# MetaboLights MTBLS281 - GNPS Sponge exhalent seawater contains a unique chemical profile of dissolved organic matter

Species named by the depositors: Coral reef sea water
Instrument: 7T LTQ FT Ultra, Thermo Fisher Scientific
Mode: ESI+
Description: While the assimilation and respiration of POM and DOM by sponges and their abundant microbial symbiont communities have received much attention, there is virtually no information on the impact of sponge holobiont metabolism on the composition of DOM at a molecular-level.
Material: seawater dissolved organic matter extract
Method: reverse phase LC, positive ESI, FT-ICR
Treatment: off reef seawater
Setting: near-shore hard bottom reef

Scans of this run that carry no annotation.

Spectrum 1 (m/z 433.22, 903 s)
243.1815   11
244.0497   9
287.0292   9
369.0284   8
370.9444   47
387.1323   14
397.0147   31
414.2260   9
415.0448   100
416.2905   8

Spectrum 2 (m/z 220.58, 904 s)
161.0595   12
175.1547   17
177.0070   12
178.0574   11
179.0052   14
192.1182   21
192.9975   11
202.0575   63
202.9990   100
204.2007   22

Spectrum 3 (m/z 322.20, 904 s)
220.0891   5
238.1987   4
248.1582   4
262.2263   4
266.2589   4
276.0921   7
277.0583   8
286.1099   14
304.1446   100
305.0407   15

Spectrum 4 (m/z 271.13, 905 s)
106.8998   20
120.9764   5
133.0684   7
211.0844   23
225.1115   18
227.0788   5
229.0019   6
235.1622   22
242.9133   8
253.1097   100

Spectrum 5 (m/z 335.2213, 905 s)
244.2447   3
272.1049   3
282.2977   4
290.1629   14
290.9286   15
291.9923   3
300.1293   53
301.1288   4
318.1006   100
319.0706   25

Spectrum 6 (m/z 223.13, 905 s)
159.1257   5
161.1032   5
163.0847   27
165.0016   53
166.9368   20
177.1054   28
179.0144   8
180.9755   12
195.0650   13
204.9934   100

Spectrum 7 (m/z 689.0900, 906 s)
506.5931   7
562.1877   8
634.2814   8
641.7761   6
642.3091   7
643.1126   12
650.9889   6
653.2888   15
670.1879   97
671.1870   100

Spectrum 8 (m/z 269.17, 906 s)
153.0463   27
173.0922   16
209.0122   10
223.0909   13
225.0319   5
227.0744   5
233.0832   17
241.0417   12
251.1131   100
252.1421   7

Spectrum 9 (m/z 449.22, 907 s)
385.0583   10
389.1391   7
395.0762   6
403.1150   21
405.1116   6
413.1059   26
417.1902   7
430.1886   14
431.1382   100
432.0904   12

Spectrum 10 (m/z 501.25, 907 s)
373.1179   7
428.6801   6
437.0934   8
439.0785   7
441.4353   6
455.1115   10
457.1841   11
465.0717   19
483.0982   100
484.1106   17

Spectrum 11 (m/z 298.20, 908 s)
102.0193   5
138.9823   17
142.0139   18
238.1295   5
252.1735   72
253.0405   6
254.0734   6
270.1600   100
280.0343   27
281.0827   18

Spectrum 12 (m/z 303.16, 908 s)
229.1297   6
243.0121   12
257.1665   14
259.0713   9
261.1280   8
267.1635   7
275.0094   8
284.1393   8
285.0683   100
286.1258   9

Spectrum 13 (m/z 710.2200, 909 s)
607.3130   5
648.1847   6
656.3781   9
664.0419   8
666.1418   6
674.1125   22
691.3091   18
692.1671   100
693.0689   14
701.1075   7

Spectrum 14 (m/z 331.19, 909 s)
231.0555   9
257.1285   5
267.0374   4
271.1072   9
285.1624   15
287.0043   4
289.1563   5
295.1953   13
303.0275   5
313.0316   100

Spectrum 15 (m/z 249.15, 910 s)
161.0157   3
175.1373   4
185.0565   4
189.1785   6
193.1181   3
203.1726   13
207.0396   4
213.1003   6
221.0186   6
231.0260   100

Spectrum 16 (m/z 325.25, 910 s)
255.1354   15
267.9993   10
269.1259   43
272.1186   28
273.1043   26
279.0359   10
288.9926   8
290.1703   74
307.1100   100
308.0993   30

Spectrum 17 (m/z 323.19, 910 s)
196.1477   8
258.9230   4
263.0904   6
265.2207   6
277.1242   15
278.1915   4
279.0067   5
287.0489   16
305.0307   100
306.1599   6

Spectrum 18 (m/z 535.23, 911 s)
407.2720   9
481.1420   5
489.1312   17
490.0573   5
491.1810   8
499.1043   33
516.2751   21
517.0934   100
518.0821   14
526.5347   6

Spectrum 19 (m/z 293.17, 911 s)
219.1194   23
220.1798   10
232.9782   9
247.1085   20
249.1044   6
257.0093   16
261.1715   6
265.1394   9
274.2170   6
275.0886   100

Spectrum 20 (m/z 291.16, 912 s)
203.0461   5
227.1597   4
231.0253   12
245.0694   17
247.0581   12
249.1064   4
255.1316   16
263.1526   7
272.2574   5
273.0481   100

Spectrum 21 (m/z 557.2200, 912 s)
281.1707   15
299.1314   33
367.1611   29
385.1300   100
453.1781   37
471.2462   98
472.2293   17
521.1139   13
538.1956   20
539.1868   81

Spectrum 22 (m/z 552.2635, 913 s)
258.7612   12
345.0052   11
430.7392   74
448.9085   33
506.0198   16
516.2108   26
516.8954   69
533.3030   23
534.1954   84
535.0495   100

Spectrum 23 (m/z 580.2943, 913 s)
172.9468   47
258.7551   55
344.2665   15
344.7858   36
534.2900   18
535.1311   16
544.2560   29
561.2379   45
562.1244   100
563.0112   59

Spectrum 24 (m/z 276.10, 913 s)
216.0887   7
220.1961   4
229.1756   4
230.1668   21
231.0632   12
240.1577   5
247.0778   6
257.0598   9
258.0611   100
259.0424   17

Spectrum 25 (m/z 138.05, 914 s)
69.0088   3
95.0030   3
95.8970   100
109.8966   31
110.9442   3
112.0366   3
120.0244   19
121.0430   13

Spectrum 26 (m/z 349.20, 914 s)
267.1705   4
285.0609   8
289.0108   5
303.1076   16
304.0766   4
305.2231   5
313.0917   21
321.1736   5
331.1288   100
332.1103   5

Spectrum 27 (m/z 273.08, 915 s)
146.9458   81
152.9903   100
178.9818   6
189.1801   6
213.0849   9
214.9584   10
227.1565   12
230.9508   16
245.1016   10
255.0638   58

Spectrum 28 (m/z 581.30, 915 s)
172.8434   10
258.7634   21
344.4183   8
535.0033   11
537.2946   10
545.1259   19
546.0714   10
562.1158   8
563.1120   100
563.9086   20

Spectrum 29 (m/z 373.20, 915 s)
309.1134   10
313.1371   17
327.0705   17
328.0954   6
337.2137   18
345.2063   4
354.1461   7
355.0950   100
356.0399   14
373.2029   15

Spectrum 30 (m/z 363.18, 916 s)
298.9860   6
301.1489   5
303.1978   4
317.0813   19
319.1671   6
327.0444   19
335.1116   7
344.2393   17
345.0648   100
345.9980   5

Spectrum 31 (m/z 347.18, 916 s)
269.1358   4
283.1732   7
285.1566   4
287.1214   6
301.0778   18
303.2152   3
311.0877   17
319.1357   4
329.0276   100
330.1954   5

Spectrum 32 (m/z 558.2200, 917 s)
299.1797   27
367.1488   27
385.0934   82
386.1772   19
453.1857   31
471.2439   100
472.2019   21
539.1489   58
540.1337   63
541.1358   30

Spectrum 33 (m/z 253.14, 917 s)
179.0766   4
193.0918   7
197.0151   8
207.0778   13
211.0020   4
217.0924   9
221.0429   10
225.0124   7
234.0526   4
235.0643   100

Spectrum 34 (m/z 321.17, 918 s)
170.9507   5
229.0745   4
239.1612   5
257.0801   22
259.1098   4
261.0931   12
275.1819   25
285.1823   20
293.0993   5
303.0802   100

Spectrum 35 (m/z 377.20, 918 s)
313.1132   9
315.2690   5
317.0579   8
331.1093   12
333.1015   7
340.0659   4
341.1871   15
358.1659   9
359.0746   100
360.0289   5

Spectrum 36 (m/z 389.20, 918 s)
261.1374   4
309.1146   5
325.1399   7
329.0991   8
343.0103   18
344.1169   5
345.0108   8
353.1217   20
361.1399   5
371.1292   100

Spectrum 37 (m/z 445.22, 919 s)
380.9089   6
383.1595   8
391.0607   5
399.1072   12
400.1090   6
401.1451   6
409.0599   27
426.2023   8
427.0984   100
428.1265   14

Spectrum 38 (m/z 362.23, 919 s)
316.1240   2
317.0556   11
326.1247   15
344.2317   100
345.0331   14

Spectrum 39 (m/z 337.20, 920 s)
207.1656   6
235.1546   41
277.0780   6
291.0041   10
293.2375   5
301.0578   16
305.2360   13
309.1794   5
319.0971   100
319.9838   7

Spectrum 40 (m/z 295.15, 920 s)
231.1643   5
235.1084   7
237.0398   6
248.9930   16
251.0937   8
259.1914   15
263.1129   6
267.2104   9
277.0890   100
278.0248   8

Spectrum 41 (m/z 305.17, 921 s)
150.9264   20
189.1836   9
207.0573   25
241.1310   7
245.0978   14
249.0963   8
259.0617   18
269.1748   17
277.1038   10
287.1180   100

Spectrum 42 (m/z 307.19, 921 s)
229.1085   4
243.2651   5
247.1011   7
261.0171   13
262.0847   4
263.1221   7
271.0800   12
279.1312   4
289.0456   100
289.9698   4

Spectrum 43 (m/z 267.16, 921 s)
203.0376   9
205.0127   4
207.0470   8
209.0576   4
221.0381   19
223.0914   6
225.1129   6
231.1350   13
239.1681   10
249.0790   100

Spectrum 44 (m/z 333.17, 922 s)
269.1476   9
270.9178   4
273.0877   6
275.1198   4
287.1433   22
289.1727   4
297.1469   15
305.1111   5
315.0523   100
315.9989   3

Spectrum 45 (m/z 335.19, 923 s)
253.1498   4
257.0799   4
263.1930   3
271.1637   6
281.2386   14
289.1590   12
299.1376   23
307.2387   4
317.1377   100
317.9575   4

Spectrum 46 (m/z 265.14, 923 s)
191.1178   3
201.0180   5
205.1407   10
219.0344   27
221.1150   5
223.0619   5
229.2142   9
237.0720   12
247.0585   100
250.0933   6

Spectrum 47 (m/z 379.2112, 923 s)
251.0977   4
315.2552   8
319.1336   5
333.0423   17
334.1586   8
335.1724   4
343.1953   16
360.3358   14
361.1197   100
362.0863   7

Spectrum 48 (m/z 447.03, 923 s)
301.0161   20
319.0407   21
383.0608   13
385.1147   7
400.2651   7
401.1442   23
403.1502   8
411.0529   21
428.1164   44
429.0397   100

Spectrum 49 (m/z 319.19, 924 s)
231.0649   4
245.2656   8
255.2272   7
257.2896   4
259.2023   7
273.1300   19
275.0775   5
283.1782   16
291.2623   5
301.1338   100

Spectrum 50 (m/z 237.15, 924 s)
137.1289   4
159.0800   4
177.0008   10
181.1260   3
190.9716   15
195.0941   6
200.9152   3
209.0540   6
219.0746   100
220.0342   3

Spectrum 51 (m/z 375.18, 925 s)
311.1884   6
315.0886   7
328.2667   4
329.1043   15
330.2070   4
331.0677   4
339.0929   17
356.1551   12
357.0977   100
358.0803   5

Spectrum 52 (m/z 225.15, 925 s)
109.0059   10
147.0106   8
165.0051   16
179.0786   10
180.9526   13
183.0519   12
189.1953   18
197.0029   12
206.0407   5
207.0150   100

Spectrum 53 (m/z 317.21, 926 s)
217.1278   3
243.0789   4
253.1949   5
257.0661   3
271.1679   16
273.1095   16
281.1305   15
285.1049   3
289.1448   20
299.1554   100

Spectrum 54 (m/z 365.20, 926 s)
301.2325   6
305.1541   5
319.0966   12
320.2454   8
321.1206   6
329.0281   17
337.1913   6
346.2030   7
347.1232   100
348.0782   7

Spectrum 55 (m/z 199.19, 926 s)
83.9367   13
139.0498   11
143.0995   18
153.0465   18
156.9743   41
158.0008   15
170.9422   53
181.0033   100
181.9505   13
184.0966   10

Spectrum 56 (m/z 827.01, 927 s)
745.2940   33
761.3561   14
782.1249   24
783.2247   15
790.2854   12
791.3412   31
805.8032   20
807.4073   12
808.3311   81
809.2457   100

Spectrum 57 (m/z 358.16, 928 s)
294.0882   3
295.1226   4
298.1861   5
312.0794   7
313.0641   4
314.0752   3
323.1032   100
339.1700   5
340.1786   41
341.0248   11

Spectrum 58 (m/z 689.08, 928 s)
607.1296   27
624.9307   17
626.2512   11
635.1285   13
642.9933   19
645.4600   11
652.3530   19
657.3179   9
670.2034   72
671.1888   100

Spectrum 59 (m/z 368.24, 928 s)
241.1797   10
305.2551   28
322.1866   21
323.0944   74
324.2418   18
332.2198   13
333.0610   16
349.0973   9
350.0769   100
351.0638   76

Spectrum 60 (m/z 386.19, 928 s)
323.0572   100
326.2191   5
340.1534   13
341.1224   5
342.1972   21
350.2867   9
355.9763   4
358.2762   6
368.1296   75
368.9362   13

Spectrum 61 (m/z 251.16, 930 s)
173.1042   5
177.0303   9
189.1701   7
191.1122   7
195.2021   6
205.0603   18
209.0718   6
215.0559   8
223.0605   8
233.1060   100

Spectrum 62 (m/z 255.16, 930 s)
171.1082   5
185.0309   5
194.9751   10
209.1046   16
211.1723   6
213.1402   10
219.1236   14
227.0849   10
237.0548   100
238.0378   8

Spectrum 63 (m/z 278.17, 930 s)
156.1161   10
187.0869   9
204.0267   21
218.1443   17
222.1031   17
232.1109   27
234.1620   11
242.1556   10
260.0548   100
261.0377   20

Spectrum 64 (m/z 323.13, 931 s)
235.1271   19
245.1928   5
263.0695   100
267.0748   17
277.0626   62
287.2337   8
291.1140   14
295.1092   56
305.0436   61
308.0617   5

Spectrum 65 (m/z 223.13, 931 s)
138.9584   5
159.1921   7
163.0912   29
165.0354   20
167.0967   5
177.0083   25
179.0939   7
181.0241   33
195.1915   14
205.0476   100

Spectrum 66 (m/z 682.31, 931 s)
564.1991   11
619.2625   11
620.2995   15
622.2122   11
628.2387   11
638.3285   10
639.1927   11
646.1703   30
663.4583   60
664.2114   100

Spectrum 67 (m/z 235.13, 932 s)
161.0697   8
174.9625   20
177.0057   100
178.9839   19
188.9841   34
191.0195   6
192.9502   8
199.0119   5
207.0432   9
217.0198   94

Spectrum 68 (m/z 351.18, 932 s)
287.0482   6
289.1657   3
291.2246   6
305.0903   11
306.0663   5
315.0841   16
319.1171   3
332.1126   3
333.0481   100
333.9988   7

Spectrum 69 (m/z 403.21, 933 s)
329.1009   4
339.1646   7
357.1451   14
358.0388   6
359.1340   4
367.1471   22
371.0601   4
375.3034   4
385.1004   100
386.1407   5

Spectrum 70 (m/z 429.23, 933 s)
365.2361   5
367.2201   7
383.0182   16
384.2872   5
385.2101   9
393.1530   13
401.1323   5
410.2548   5
411.1712   100
412.1694   13

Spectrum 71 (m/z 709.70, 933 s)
603.3662   6
647.1520   10
663.1172   11
665.1566   6
673.2064   32
674.0917   6
677.2764   8
691.1417   100
692.1450   29
700.3281   9

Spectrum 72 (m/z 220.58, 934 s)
161.0045   9
175.1027   23
176.9774   13
178.0007   13
179.0014   14
192.0295   16
193.1395   14
202.0692   61
202.9716   100
204.0602   17

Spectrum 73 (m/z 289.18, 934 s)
225.1253   5
229.1415   15
231.0666   16
232.9686   5
243.0451   16
245.0819   8
247.0840   8
253.1162   10
261.1755   11
271.0666   100

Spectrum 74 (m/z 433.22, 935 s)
351.0277   6
369.2632   6
373.1008   5
379.3496   4
387.1141   15
389.2516   5
397.1176   26
414.2354   16
415.1140   100
416.1174   10

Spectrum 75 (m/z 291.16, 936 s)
212.9308   4
227.0551   4
229.0620   4
231.1083   8
245.1640   16
247.0529   6
248.9724   6
255.2110   13
263.1176   6
273.0667   100

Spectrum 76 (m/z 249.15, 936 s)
185.2047   3
189.0387   21
191.0549   4
193.1483   6
203.0133   19
205.0455   4
207.0911   7
213.0851   7
221.0523   5
231.0524   100

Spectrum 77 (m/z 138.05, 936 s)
68.9388   11
81.9642   6
95.9003   100
108.9498   2
110.0015   22
111.0949   5
120.0117   25
121.0955   6

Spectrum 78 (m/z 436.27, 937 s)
345.2835   8
347.2024   100
363.0576   6
373.0243   11
390.1992   6
390.9847   20
400.1629   6
400.9380   8
418.1099   52
419.0358   26

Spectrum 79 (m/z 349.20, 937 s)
285.0616   4
287.1105   3
289.0744   7
303.0971   14
304.0288   4
307.1121   4
313.1252   14
321.1884   6
331.0609   100
332.0466   5

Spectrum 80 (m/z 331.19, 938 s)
257.1702   5
267.2524   8
269.1817   4
271.1062   8
285.1251   16
287.1447   7
295.0988   16
303.1833   6
313.1077   100
314.1225   5

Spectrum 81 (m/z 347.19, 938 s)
255.1945   3
269.1296   4
273.0974   5
283.1100   7
285.0956   6
287.0809   9
301.1641   18
311.0851   23
319.0649   3
329.1068   100

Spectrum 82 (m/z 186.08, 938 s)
125.9668   23
126.9671   4
130.1702   5
138.0590   4
139.9360   8
141.9977   4
144.0333   21
158.1585   11
168.0600   100
170.9835   7

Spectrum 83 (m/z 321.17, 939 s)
233.0587   11
257.2077   5
261.0445   4
263.0005   3
267.0305   5
275.0090   13
277.1234   4
285.1116   19
293.0450   4
303.0615   100

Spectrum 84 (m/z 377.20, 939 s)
231.0570   5
313.1242   9
317.2348   4
330.1792   4
331.1414   13
333.1029   4
341.1199   25
358.1052   12
359.0237   100
360.0424   8

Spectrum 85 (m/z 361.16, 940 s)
242.2736   4
283.2006   4
287.2065   4
297.1858   7
299.2426   5
315.0945   21
317.1491   6
325.0925   17
342.2118   9
343.1296   100

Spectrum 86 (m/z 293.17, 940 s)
219.1635   13
220.1664   6
225.0626   4
229.2069   7
233.0885   10
247.1121   16
257.1409   13
265.2392   11
274.2689   4
275.0837   100

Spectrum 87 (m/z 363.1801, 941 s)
299.2716   8
301.2557   4
303.0648   5
317.0759   19
318.1797   5
319.1155   5
327.0788   20
335.2001   7
344.1801   11
345.1284   100

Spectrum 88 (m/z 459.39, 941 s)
331.1584   6
377.2638   4
395.1429   11
397.1678   5
399.2561   7
413.2010   15
414.2396   4
423.1770   16
441.0833   100
442.0811   16

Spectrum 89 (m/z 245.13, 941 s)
156.9668   3
160.9838   4
173.0139   5
185.0605   10
189.0864   33
199.0441   14
203.0921   100
217.0491   9
227.1255   50
227.9817   4

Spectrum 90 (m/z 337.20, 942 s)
151.0253   6
207.1291   5
235.2007   34
249.1826   5
291.0722   16
293.0539   5
301.1133   19
305.0637   7
319.0302   100
319.9699   7

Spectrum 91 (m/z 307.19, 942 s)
233.0196   7
245.1129   5
247.1554   8
251.0802   17
261.0762   14
271.1187   20
275.0638   6
279.1993   5
288.2680   5
289.0608   100

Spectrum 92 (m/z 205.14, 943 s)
86.9294   100
126.8688   7
145.0053   4
149.0342   5
159.0770   11
161.1206   4
163.0823   15
169.0016   6
177.1785   15
187.0287   44

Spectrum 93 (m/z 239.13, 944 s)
135.0045   2
161.0260   5
163.0723   33
179.0571   100
193.1176   5
195.1035   2
197.0745   7
203.0138   3
211.1091   5
221.0483   39

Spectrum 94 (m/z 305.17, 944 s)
151.1239   4
241.1422   4
243.0928   4
245.0878   6
259.0597   14
261.2048   5
263.0890   11
269.1523   13
286.1154   4
287.0729   100

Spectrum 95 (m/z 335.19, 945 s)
261.1317   5
271.0964   6
273.2265   5
275.1254   6
281.1564   5
289.1922   21
291.3315   4
299.1569   23
317.1169   100
318.0213   5

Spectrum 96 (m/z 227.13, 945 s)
167.9707   11
169.1556   8
171.2204   9
181.1404   6
183.1998   7
185.1156   9
191.2002   11
195.0809   7
199.1291   10
209.0228   100

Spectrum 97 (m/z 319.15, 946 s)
213.1010   4
241.0559   4
245.1806   4
255.1247   20
259.1271   6
265.1548   8
273.1145   17
275.2605   7
283.1551   28
301.1626   100

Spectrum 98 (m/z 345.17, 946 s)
271.0110   4
281.1082   7
285.1927   7
299.0610   14
303.1663   4
309.0132   15
312.9753   4
317.0966   7
327.0693   100
328.0992   5

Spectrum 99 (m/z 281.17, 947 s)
221.0700   11
225.0650   4
235.0939   19
237.1069   5
239.1622   5
245.0319   11
249.0552   6
253.0819   12
263.0752   100
263.9334   6

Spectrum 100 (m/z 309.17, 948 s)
233.1652   5
245.0692   5
247.1243   4
263.1153   15
273.0339   20
277.0146   8
281.1361   10
290.1242   11
291.0639   100
292.1035   5

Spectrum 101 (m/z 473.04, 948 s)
327.0482   5
409.3426   8
410.2188   4
418.3102   5
427.2169   15
429.3365   7
436.2262   10
437.0880   27
454.1369   37
455.1342   100

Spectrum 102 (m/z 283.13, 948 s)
185.0730   3
209.0564   2
211.2384   2
223.1148   9
237.0908   31
239.1589   3
247.0845   7
255.1082   74
265.0475   100

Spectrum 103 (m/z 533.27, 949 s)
405.1987   9
469.1902   7
479.0062   6
487.2550   13
489.1385   10
497.2101   22
498.2406   6
514.2798   14
515.0994   100
516.2832   10

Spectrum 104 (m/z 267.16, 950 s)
124.9744   11
203.0533   4
205.1827   4
207.1453   13
221.0989   15
223.1673   7
225.0502   5
231.1226   18
239.1771   6
249.0725   100

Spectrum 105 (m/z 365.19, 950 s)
301.0787   4
303.1165   5
305.0337   5
319.1226   17
320.2114   6
321.1407   5
329.0898   18
346.2559   11
347.1143   100
348.0994   9

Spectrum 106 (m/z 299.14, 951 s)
138.1053   13
150.0443   87
162.0334   56
239.2272   11
253.0466   20
257.0278   47
263.1839   13
271.1911   22
280.1667   8
281.0659   100

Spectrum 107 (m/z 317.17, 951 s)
213.2086   7
217.0492   6
239.1600   5
257.0671   8
271.0462   22
273.1645   8
275.1904   6
281.0452   17
289.2421   7
299.1196   100

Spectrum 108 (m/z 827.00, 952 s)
412.0077   13
578.9528   10
771.9502   20
773.4027   13
782.6658   12
783.3534   19
790.2919   37
796.1897   17
808.1445   100
809.2213   68

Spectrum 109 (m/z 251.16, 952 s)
177.0311   4
186.9735   5
189.2134   4
191.0485   10
205.0901   17
209.0368   7
215.1226   11
223.0838   9
233.0703   100
234.0822   5

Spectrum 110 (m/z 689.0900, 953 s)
299.3656   10
561.0607   13
643.0869   15
644.4446   10
645.2397   17
652.0830   33
652.9070   21
653.4231   13
670.1464   70
671.1492   100

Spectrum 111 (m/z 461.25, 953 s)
333.1611   9
397.2434   5
407.2131   6
415.1527   13
416.1914   6
417.2294   8
425.1430   21
442.2602   13
443.1340   100
444.1279   10

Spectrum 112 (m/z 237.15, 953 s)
149.0275   2
163.1039   4
173.1322   3
177.0435   10
181.1449   5
191.0369   24
195.0805   11
201.1486   3
209.0368   11
219.0644   100

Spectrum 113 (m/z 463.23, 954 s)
335.2395   9
399.0613   12
409.0717   8
417.1114   16
418.3141   5
419.1893   5
427.0418   30
444.2628   26
445.1719   100
446.2164   12

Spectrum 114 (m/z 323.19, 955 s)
235.0499   5
260.2916   7
261.1423   11
263.0910   8
277.1959   14
281.1478   5
287.2046   17
295.1335   7
305.1186   100
306.1593   6

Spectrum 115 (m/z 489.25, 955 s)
343.2032   5
361.0468   4
425.1412   6
435.1300   8
443.1418   19
444.0786   6
453.1248   29
470.1334   6
471.0844   100
471.8914   15

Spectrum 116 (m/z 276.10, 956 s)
216.2173   11
230.1912   20
231.9388   14
234.0146   11
244.0445   12
248.2063   17
257.3026   14
258.0691   100
258.9591   10
261.1415   11

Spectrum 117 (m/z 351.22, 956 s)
271.1989   4
287.0934   11
291.2083   13
305.1002   17
307.2197   6
315.0820   15
323.1940   6
332.3959   5
333.1385   100
334.0591   6

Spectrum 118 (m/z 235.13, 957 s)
147.0571   7
160.9869   8
172.9981   7
175.0122   23
179.0407   26
189.1245   27
193.0113   14
199.0860   9
207.0535   14
217.0586   100
